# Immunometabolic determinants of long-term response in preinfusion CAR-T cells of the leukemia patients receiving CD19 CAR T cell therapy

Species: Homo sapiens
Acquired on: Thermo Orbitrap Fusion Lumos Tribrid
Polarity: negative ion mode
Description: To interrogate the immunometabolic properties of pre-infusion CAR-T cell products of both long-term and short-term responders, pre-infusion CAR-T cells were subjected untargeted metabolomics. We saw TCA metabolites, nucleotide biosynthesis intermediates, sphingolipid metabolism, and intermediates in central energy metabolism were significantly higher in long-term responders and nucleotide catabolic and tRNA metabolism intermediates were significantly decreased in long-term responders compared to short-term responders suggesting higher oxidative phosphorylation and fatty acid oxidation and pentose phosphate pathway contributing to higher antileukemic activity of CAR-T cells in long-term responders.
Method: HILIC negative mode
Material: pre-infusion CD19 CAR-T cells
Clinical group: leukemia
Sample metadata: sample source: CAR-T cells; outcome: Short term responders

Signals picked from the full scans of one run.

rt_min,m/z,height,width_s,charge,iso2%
0.25,180.0339,2.9e4,37,-,-
0.26,119.9470,1.1e5,44,-,-
0.26,112.0404,4.5e4,53,-,-
0.27,112.9813,4.9e4,8,-,-
0.27,127.0033,4.2e4,4,-,-
0.28,265.9468,8.5e4,51,-,-
0.28,111.0452,5.2e4,35,-,-
0.28,202.0373,4.9e4,7,-,-
0.28,143.0462,4.4e4,53,-,-
0.28,187.0979,4.3e4,52,-,-
0.28,261.8922,3.8e4,29,-,-
0.28,179.9101,2.9e4,29,-,-
0.29,92.9749,2.8e5,55,-,-
0.29,234.9215,7.0e4,43,-,-
0.29,202.1088,3.4e4,6,-,-
0.29,159.9193,2.7e4,6,-,-
0.30,202.0435,4.7e4,9,-,-
0.30,142.0202,2.7e4,50,-,-
0.30,243.1597,2.5e4,6,-,-
0.30,135.9026,2.6e4,19,-,-
0.31,202.0995,1.3e5,7,-,-
0.31,215.8767,7.5e4,38,-,-
0.31,80.9743,3.0e4,39,-,-
0.31,137.9440,2.5e4,5,-,-
0.32,213.8796,1.8e5,41,-,-
0.32,158.9461,8.0e4,11,-,-
0.32,126.9050,7.8e4,50,-,-
0.32,135.9500,6.2e4,6,-,-
0.32,85.0066,6.1e4,7,-,-
0.32,162.8391,4.6e4,26,-,-
0.32,127.0766,3.2e4,40,-,-
0.33,112.9896,1.3e5,5,-,-
0.33,317.8303,4.5e4,32,-,-
0.33,248.9791,4.4e4,4,-,-
0.33,263.8890,2.7e4,9,-,-
0.34,85.0072,4.7e4,6,-,-
0.36,123.9021,2.7e5,30,-,-
0.36,268.9421,1.4e5,32,-,-
0.36,94.9719,1.1e5,49,-,-
0.37,118.0047,6.9e4,61,-,-
